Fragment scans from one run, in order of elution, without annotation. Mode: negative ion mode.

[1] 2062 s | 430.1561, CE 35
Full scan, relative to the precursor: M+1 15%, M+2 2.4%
# Peak m/z;Abund
385.0163;100
402.4594;24
283.1362;18
161.8817;10

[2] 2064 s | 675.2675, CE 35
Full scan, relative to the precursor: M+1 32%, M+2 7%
# Peak m/z;Abund
485.8361;100
546.6439;73
613.6314;66
499.3453;63
657.0830;51
615.1877;46
306.9929;43
643.2681;38
559.6539;32
262.7132;29
543.5455;25
631.2282;24
373.2842;23
656.3817;21
596.3243;10

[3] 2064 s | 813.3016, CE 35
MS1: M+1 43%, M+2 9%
# Peak m/z;Abund
445.2748;100
795.0865;16
505.0347;15
768.5969;14
679.1882;9
707.4825;8
769.6761;8
534.9702;6
697.5168;5
589.1311;5
329.1479;5
253.0982;4
689.5006;4
721.9225;4
793.3624;4
578.3236;4
770.3087;4
795.8057;4
489.3315;3
767.4315;3
693.6605;3

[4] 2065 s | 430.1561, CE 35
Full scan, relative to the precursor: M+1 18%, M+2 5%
# Peak m/z;Abund
340.2198;100
384.9616;41
370.1446;41
412.0553;38
387.0693;36
386.0979;24
407.8514;24
411.3815;19
310.2978;17
346.1490;16
136.1346;16

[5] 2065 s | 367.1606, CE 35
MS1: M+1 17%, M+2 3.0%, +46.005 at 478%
# Peak m/z;Abund
235.1002;100
236.1175;83
160.9911;11
162.0962;3
233.1440;3

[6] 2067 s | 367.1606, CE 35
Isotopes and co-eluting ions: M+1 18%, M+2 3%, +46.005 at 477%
# Peak m/z;Abund
235.0563;100
160.9767;9

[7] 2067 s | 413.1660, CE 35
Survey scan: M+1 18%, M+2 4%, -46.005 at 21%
# Peak m/z;Abund
368.2912;100
367.4243;18
135.9967;4
252.0314;3

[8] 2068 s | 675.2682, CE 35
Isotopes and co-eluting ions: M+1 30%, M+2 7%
# Peak m/z;Abund
657.2377;100
307.0496;52
499.4579;44
443.1611;44
367.2391;44
652.7400;33
359.2264;29
289.3268;26
631.0966;22
498.2432;17
612.3770;16
524.4034;16
337.3291;15
454.3822;12
263.1210;12
639.2918;11
267.9568;8
587.4493;6
488.2185;5
351.1420;4

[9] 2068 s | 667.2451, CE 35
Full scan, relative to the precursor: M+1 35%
# Peak m/z;Abund
299.1847;100
505.4553;31
622.2817;22
571.2841;13
623.4872;12
649.2522;10
541.2806;10
579.2416;10
648.2148;8
658.4442;8
404.2148;7
632.4407;6
393.2181;6
499.3849;5
522.0968;5
486.1692;5
546.5150;4
579.9759;4
533.3315;4
401.8483;3
343.4147;3
565.3794;3

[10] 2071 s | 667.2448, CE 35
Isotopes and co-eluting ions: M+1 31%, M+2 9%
# Peak m/z;Abund
299.1251;100
649.5633;12
505.2668;6
648.5856;6
487.3453;6
489.2741;6
613.1879;5
625.2918;5
336.9616;4
624.6458;4
412.1343;3
552.4099;3
493.5494;3

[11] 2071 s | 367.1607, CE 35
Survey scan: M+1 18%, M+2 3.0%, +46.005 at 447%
# Peak m/z;Abund
235.0284;100
160.9452;10

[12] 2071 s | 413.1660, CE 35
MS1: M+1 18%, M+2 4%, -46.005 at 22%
# Peak m/z;Abund
368.2340;100
252.1722;8
366.9601;5
234.1787;4
136.0692;3

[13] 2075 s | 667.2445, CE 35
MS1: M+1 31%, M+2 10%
# Peak m/z;Abund
299.0236;100
649.4239;65
390.0098;43
623.6862;39
565.1253;36
551.7040;35
563.4493;30
548.3035;28
529.3537;20
195.0949;20
318.3174;16
319.1404;15
533.1808;14
417.4962;13
445.0955;12
504.7543;12
193.1889;10
505.5651;9
591.3499;8
321.8035;8
392.4297;8
593.2126;8
289.2151;8
497.1294;7
636.3986;7
377.2031;7
658.0938;6
631.3522;6

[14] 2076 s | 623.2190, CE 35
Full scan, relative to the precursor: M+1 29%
# Peak m/z;Abund
485.2700;100
299.1785;59
461.0939;35
347.2082;33
298.2710;31
323.0452;16
313.2257;13
341.1968;12
255.1564;11
283.1860;8
240.1126;7
316.0901;6
285.0958;5
604.8568;5
284.1657;5
371.2596;4
297.0667;4
249.0851;4
579.3431;4
352.9219;4
491.1570;3

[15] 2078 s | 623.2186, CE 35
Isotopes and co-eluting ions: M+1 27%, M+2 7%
# Peak m/z;Abund
485.1704;100
299.1822;40
347.1356;37
461.2731;30
323.0242;17
313.0870;11
298.0898;7
605.1589;7
273.0592;6
283.1021;6
341.3138;6
301.0814;5
240.2104;4
249.1139;4
284.1286;4

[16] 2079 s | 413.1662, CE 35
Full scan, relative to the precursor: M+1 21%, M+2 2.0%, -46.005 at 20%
# Peak m/z;Abund
367.2036;100

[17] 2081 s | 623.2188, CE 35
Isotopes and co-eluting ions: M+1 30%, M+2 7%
# Peak m/z;Abund
485.1675;100
461.2258;32
299.0798;27
347.1036;26
322.9779;9
593.6005;6
341.0700;5
283.3086;5
313.1016;5
605.1818;5
249.0242;4
298.1422;3
287.2713;3

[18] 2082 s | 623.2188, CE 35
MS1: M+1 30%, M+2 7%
# Peak m/z;Abund
486.1485;100
299.0744;79
485.2157;79
461.2357;69
462.2125;60
347.1453;44
605.8096;39
505.4026;25
284.1673;24
509.2141;24
465.3011;21
558.2042;20
323.2532;17
348.3951;17
546.5237;17
269.1722;15
239.1712;14
409.3510;13
240.2116;12
518.2648;11
302.3143;11
579.3671;10
594.4547;9
313.2433;9
470.4595;8
300.1975;8
544.5748;8
463.0423;8

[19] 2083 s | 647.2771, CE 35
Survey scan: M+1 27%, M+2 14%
# Peak m/z;Abund
509.3200;100
485.2950;15
443.2541;13
407.3442;7
629.4819;6
617.0865;4
603.4333;4

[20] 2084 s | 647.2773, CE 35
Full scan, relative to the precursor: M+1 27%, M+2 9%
# Peak m/z;Abund
509.3531;100
354.9520;8
629.1136;5
407.2488;5
443.3501;3
485.3160;3
585.4557;3
305.0855;3

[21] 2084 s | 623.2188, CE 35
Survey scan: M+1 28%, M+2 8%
# Peak m/z;Abund
486.1895;100
485.2669;78
409.3122;42
347.1074;31
593.4415;26
518.0825;23
462.3521;22
313.7773;17
606.6104;16
605.9673;15
285.1450;15
425.0398;14
465.4889;13
299.2696;12
408.1165;10
324.2233;10
463.2455;10
580.4982;10
396.1537;10
434.3491;9
272.9419;9
550.2750;8
578.3613;8
348.3423;7
426.1584;7
592.7440;7
518.6871;7
470.3950;7

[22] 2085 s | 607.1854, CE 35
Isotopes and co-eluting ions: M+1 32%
# Peak m/z;Abund
528.5174;100
547.4532;92
417.4245;66
473.3555;59
589.4985;54
588.4481;49
316.1880;45
433.3154;41
518.7811;37
173.0896;33
487.4709;28
503.2554;27
337.0721;26
545.1761;25
231.9594;24
320.9486;21
470.7054;20
556.2810;19
408.3007;18
348.3976;17
563.3464;16
491.1914;16
459.3110;14
261.2749;14
479.3600;12
564.0208;11
501.6926;11
431.3078;11

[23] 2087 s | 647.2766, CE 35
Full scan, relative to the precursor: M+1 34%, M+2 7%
# Peak m/z;Abund
509.1870;100
407.3477;13
531.3218;7
443.4232;6
332.1345;4
619.7361;3
305.1682;3

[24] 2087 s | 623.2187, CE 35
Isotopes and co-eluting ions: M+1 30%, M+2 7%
# Peak m/z;Abund
486.2541;100
465.3574;57
462.2730;49
348.2468;47
509.3781;46
593.3204;41
299.1637;39
485.2916;28
470.4862;27
461.1485;26
409.2089;23
323.2535;20
355.3669;19
324.0534;15
221.0552;15
518.1811;14
398.0192;14
580.4882;13
313.2741;13
546.1733;13
594.3863;13
605.3626;12
452.5045;12
606.3947;12
302.3784;12
341.1002;12
463.2427;10
258.8221;10

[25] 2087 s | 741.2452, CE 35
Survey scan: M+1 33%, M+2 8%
# Peak m/z;Abund
723.4221;100
579.2594;83
603.2152;34
417.9964;11
441.2157;10
609.3277;10
591.5676;9
679.5385;9
578.2459;7
626.5596;7
323.2184;6
697.2529;5
455.1406;4
299.1718;3
419.2721;3
705.3572;3
602.4846;3

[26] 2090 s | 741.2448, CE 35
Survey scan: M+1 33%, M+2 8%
# Peak m/z;Abund
579.1882;100
603.3235;68
723.4442;45
441.0575;12
697.3726;12
602.5908;11
679.5513;11
417.3519;10
323.1786;7
418.3185;6
626.6489;6
455.3941;6
609.4057;5
607.4200;5
625.7617;5
373.3510;5
706.1228;5
591.4777;4
440.3157;4
654.2769;4
635.0032;4
681.3177;4
535.2961;3

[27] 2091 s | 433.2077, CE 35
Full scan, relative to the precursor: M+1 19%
# Peak m/z;Abund
178.9022;100
160.9365;18
386.8990;16
142.9526;6
415.4365;6
389.1431;4
345.3419;4
131.0793;3
400.1232;3

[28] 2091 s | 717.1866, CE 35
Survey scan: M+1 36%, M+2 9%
# Peak m/z;Abund
555.1675;100
698.5305;70
465.1523;64
681.5934;44
583.2962;37
536.3507;36
699.4824;31
553.3140;31
386.1545;30
523.4697;24
451.0270;24
343.2147;22
654.5283;19
596.1826;16
682.3031;15
338.8723;13
570.6587;13
483.6592;11
376.7358;11
588.0908;10
566.4710;10
306.1107;9
517.9072;9
487.1997;8
338.1489;7
568.2484;5
299.2204;4

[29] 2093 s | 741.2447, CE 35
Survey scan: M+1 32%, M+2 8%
# Peak m/z;Abund
579.2659;100
603.2718;89
723.3467;41
441.2045;33
418.2772;14
417.1090;11
661.4221;10
323.2397;8
602.2950;7
419.3568;6
697.2917;6
298.9247;5
591.5090;5
679.4921;5
440.1881;5
705.4523;5
625.2717;4
609.4199;4
439.1443;4

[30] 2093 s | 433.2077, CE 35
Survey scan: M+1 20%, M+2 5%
# Peak m/z;Abund
179.1155;100
387.0861;92
142.9688;12
161.0836;9
369.3480;7
202.1538;4
415.1606;4
130.9378;3
414.3594;3
329.0238;3

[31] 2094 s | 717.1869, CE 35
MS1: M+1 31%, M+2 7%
# Peak m/z;Abund
555.3032;100
698.3365;89
699.5037;82
393.4767;72
697.6168;68
680.3043;51
655.5118;44
681.4680;42
379.1544;39
337.6666;29
435.2400;29
241.0826;28
405.1536;27
518.3751;24
554.1733;22
452.1010;21
615.2903;20
675.4874;20
537.3351;19
258.9551;19
636.0847;18
453.2610;17
432.5189;16
631.0618;16
656.7228;15
341.3422;15
476.4244;14
457.5299;13

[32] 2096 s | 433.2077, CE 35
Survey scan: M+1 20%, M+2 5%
# Peak m/z;Abund
387.1150;100
178.8965;70
160.9615;9
142.8119;6
389.1596;5
343.1820;5
225.0024;3

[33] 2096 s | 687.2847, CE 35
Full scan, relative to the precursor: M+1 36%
# Peak m/z;Abund
669.2982;100
299.1039;73
525.3503;58
601.3948;46
467.2543;44
323.4029;42
324.3915;31
287.1157;23
436.9592;20
585.0047;20
643.5245;19
509.2977;19
511.5317;17
507.6701;13
677.3989;10
596.5296;9
668.1114;9
389.1345;9
446.7701;8
337.2199;6
351.3385;5
325.3392;4

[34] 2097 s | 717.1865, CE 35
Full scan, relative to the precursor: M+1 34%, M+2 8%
# Peak m/z;Abund
555.3067;100
699.4101;60
698.3879;46
673.4197;37
651.6530;30
299.3428;29
393.1680;25
656.4196;20
670.2216;14
494.8422;13
601.3547;12
416.8997;10
679.4212;10
663.5577;9
659.7214;9
618.0317;9
631.0425;8
610.0887;7
479.1921;7
420.2054;7
511.6794;6
398.3743;5

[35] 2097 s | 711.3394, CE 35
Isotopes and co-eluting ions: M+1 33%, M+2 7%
# Peak m/z;Abund
573.3475;100
667.3386;35
535.3085;19
549.3655;17
519.4398;14
663.6583;11
461.1284;11
537.0447;10
693.2696;9
649.3450;8
323.0941;8
651.5542;7
307.1357;6
448.2866;6
654.3527;6
471.1051;5
623.4836;5
415.2496;5
481.4448;4
621.5890;4
417.4144;4
410.1254;4
306.1422;3
529.3792;3

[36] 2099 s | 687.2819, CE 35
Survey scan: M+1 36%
# Peak m/z;Abund
299.1857;100
669.5058;66
323.1144;65
349.1514;36
524.3891;29
650.0311;29
463.4451;28
365.4402;23
514.4661;22
507.5280;21
556.0683;17
601.1265;17
597.6907;16
515.1805;15
509.4610;14
525.2455;14
422.2669;13
406.2523;11
510.6066;10
411.6672;8
558.9988;8
387.1963;7
656.6445;7
519.3817;6
337.3031;6
341.2138;5
607.5311;4
540.6328;4

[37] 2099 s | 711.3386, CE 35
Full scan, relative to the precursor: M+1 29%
# Peak m/z;Abund
573.3049;100
667.3170;59
693.2656;20
549.1469;16
625.3073;14
461.2666;12
649.4945;10
463.0259;9
531.2045;9
485.4168;7
534.4268;6
536.7436;5
538.4202;5
509.1728;4
502.2159;4
499.4816;4
323.0793;4
240.8730;4
345.1730;3
617.3399;3

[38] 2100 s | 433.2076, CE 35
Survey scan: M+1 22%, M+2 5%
# Peak m/z;Abund
178.9899;100
387.0649;56
143.0331;23
391.1606;20
390.0434;15
160.9293;12
354.3383;11
369.6844;10
144.9609;9
387.9992;9
368.8428;8
329.2377;7
356.2512;6
346.2119;5
316.2599;5
180.0848;5
399.9641;4
416.2805;3
238.0546;3
209.0471;3
235.1075;3

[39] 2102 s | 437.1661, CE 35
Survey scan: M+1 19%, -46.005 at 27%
# Peak m/z;Abund
419.3323;100
261.1588;83
377.3511;68
174.9817;23
160.9798;21
156.9586;19
375.2119;14
319.2527;11
391.1699;9
321.2625;9
401.1515;7
351.3959;7
291.1658;5
274.3011;5
158.9626;5
275.2159;5
229.0714;4
182.7878;4
219.0830;3
170.9944;3
301.1398;3
143.0902;3
294.2150;3

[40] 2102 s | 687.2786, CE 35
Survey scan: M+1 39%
# Peak m/z;Abund
299.1457;100
525.3271;44
643.4328;20
669.3923;19
364.3892;12
244.1215;8
511.5147;7
601.3141;7
479.3596;7
501.3329;6
645.5818;5
653.4186;5
518.8222;5
481.1570;5
672.7111;4
548.6878;4
567.3327;4
451.3102;4
269.1767;4
507.6080;4
625.0083;4
315.2009;4
495.4323;3
514.9419;3

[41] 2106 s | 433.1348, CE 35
# Peak m/z;Abund
387.1777;100
179.0690;4

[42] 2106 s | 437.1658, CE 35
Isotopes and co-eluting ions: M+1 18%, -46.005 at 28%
# Peak m/z;Abund
419.3529;100
377.2635;77
174.9958;54
261.1540;53
375.1607;34
391.2605;31
160.9956;28
157.0092;17
401.2253;12
319.1324;12
291.1241;9
129.0752;8
301.2232;7
305.0040;6
388.2855;6
390.2887;5
190.8491;5
356.9645;5
188.9575;5
393.0143;4
331.2158;4
233.2368;3
365.3652;3
275.0309;3

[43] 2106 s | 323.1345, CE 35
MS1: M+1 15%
# Peak m/z;Abund
118.9405;100
112.9954;87
161.0933;63
143.0079;60
100.9433;56
179.0157;29
130.9579;21
305.0533;9
124.9588;8
277.0923;6
115.0980;3

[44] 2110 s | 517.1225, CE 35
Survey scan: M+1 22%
# Peak m/z;Abund
499.2247;100
413.2720;29
473.1468;17
481.2494;10
355.2054;9
431.0569;7
281.1970;7
457.1776;6
487.1057;5
193.0277;5
451.1899;4
471.3229;4
395.2345;3
479.3199;3
337.3301;3

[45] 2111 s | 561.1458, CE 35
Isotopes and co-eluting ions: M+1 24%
# Peak m/z;Abund
517.2665;100
543.3776;13

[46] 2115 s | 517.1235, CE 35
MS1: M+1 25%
# Peak m/z;Abund
499.2505;100
413.2662;40
473.3850;16
431.2025;13
481.1985;12
487.0411;10
355.2464;7
456.8307;7
318.9615;6
337.0681;5
281.2110;3

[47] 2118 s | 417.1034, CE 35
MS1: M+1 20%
# Peak m/z;Abund
241.1200;100
151.9880;51
285.1860;43
163.0659;28
150.9484;20
178.9997;18
399.2215;13
206.9631;11
153.0285;10
267.1109;10
176.9632;10
175.0683;8
373.2757;6
223.1677;6
134.9258;6
219.0770;6
123.0383;3
326.9851;3
224.9638;3

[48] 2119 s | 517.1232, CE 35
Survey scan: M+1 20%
# Peak m/z;Abund
499.0878;100
413.2316;42
457.1021;21
473.1970;13
487.1702;12
337.2156;9
281.1378;9
431.2307;9
481.2831;8
471.3986;6
235.1343;6
156.9886;4
355.2372;4
299.0689;4
173.0824;4

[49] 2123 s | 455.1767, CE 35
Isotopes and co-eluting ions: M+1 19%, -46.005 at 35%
# Peak m/z;Abund
213.0818;100
437.2662;39
279.0546;28
198.9957;28
395.2479;22
357.2365;20
409.2331;20
174.9459;16
419.2108;15
160.9923;14
337.1813;9
293.1293;9
156.9706;8
181.0399;8
241.1031;6
275.1302;4
379.2523;4

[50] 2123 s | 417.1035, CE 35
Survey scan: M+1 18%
# Peak m/z;Abund
241.1407;100
151.9145;41
285.1290;41
163.0682;17
179.0212;17
150.9239;16
399.3041;9
153.0132;9
267.0719;8
176.9633;7
207.1437;7
373.3024;6
219.0848;5
223.1281;5
175.0175;4

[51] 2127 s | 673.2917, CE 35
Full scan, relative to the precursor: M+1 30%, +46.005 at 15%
# Peak m/z;Abund
575.3427;100
293.1891;18
455.2195;8
553.2191;4

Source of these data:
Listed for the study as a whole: Petroselinum crispum, blank sample
Mass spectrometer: LTQ-FT (Thermo Fisher Scientific)
Sample: treatment: cultivation shelf grown; cultivar: Paramount; tissue: shoot
Dataset: LC-MS analysis of parsley
Repository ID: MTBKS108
